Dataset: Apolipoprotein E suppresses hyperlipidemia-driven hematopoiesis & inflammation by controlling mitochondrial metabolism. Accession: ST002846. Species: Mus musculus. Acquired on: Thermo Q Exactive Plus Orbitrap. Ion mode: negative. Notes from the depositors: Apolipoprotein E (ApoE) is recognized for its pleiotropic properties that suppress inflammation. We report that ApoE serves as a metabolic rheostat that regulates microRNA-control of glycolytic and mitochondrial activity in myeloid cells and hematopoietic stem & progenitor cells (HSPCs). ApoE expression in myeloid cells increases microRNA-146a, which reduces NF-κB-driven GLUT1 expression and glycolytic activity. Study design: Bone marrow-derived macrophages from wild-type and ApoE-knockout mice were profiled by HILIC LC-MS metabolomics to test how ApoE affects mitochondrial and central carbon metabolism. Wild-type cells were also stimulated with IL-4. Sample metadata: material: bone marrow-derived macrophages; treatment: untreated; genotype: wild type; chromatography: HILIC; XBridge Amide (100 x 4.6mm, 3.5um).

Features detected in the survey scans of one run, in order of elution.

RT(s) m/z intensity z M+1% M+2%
686 197.0489 4.2e5 - - -
686 243.0278 3.9e5 - - -
686 217.0121 3.9e5 - - -
686 295.0860 3.3e5 - - -
686 297.1015 3.1e5 - - -
686 351.1123 2.8e5 - - -
686 223.0112 2.6e5 - - -
686 367.0896 2.5e5 - - -
686 189.9890 2.3e5 - - -
686 333.9929 2.3e5 - - -
686 343.0447 2.0e5 - - -
686 283.0860 1.9e5 - - -
686 250.0935 1.8e5 - - -
686 437.0857 1.8e5 - - -
686 337.0966 1.6e5 - - -
686 133.0277 1.6e5 - - -
686 227.0653 1.5e5 - - -
686 131.7165 1.5e5 - - -
686 114.0198 1.5e5 - - -
686 102.0561 1.4e5 - - -
686 181.0720 1.4e5 - - -
686 324.1128 1.3e5 - - -
686 186.0774 1.3e5 - - -
686 421.0771 1.2e5 - - -
686 137.0275 1.2e5 - - -
686 495.0204 1.1e5 - - -
686 299.0628 9.7e4 - - -
686 519.0883 9.5e4 - - -
686 227.2020 8.6e4 - - -
686 282.1020 7.9e4 - - -
686 497.9987 7.3e4 - - -
686 325.0969 7.3e4 - - -
686 362.1284 7.2e4 - - -
686 123.0118 7.1e4 - - -
686 345.0415 6.7e4 - - -
687 65.0145 9.3e5 - - -
687 120.0167 3.5e5 1 11 -
687 323.0450 3.0e5 - - -
687 415.1037 3.0e5 - - -
687 307.0679 2.7e5 - - -
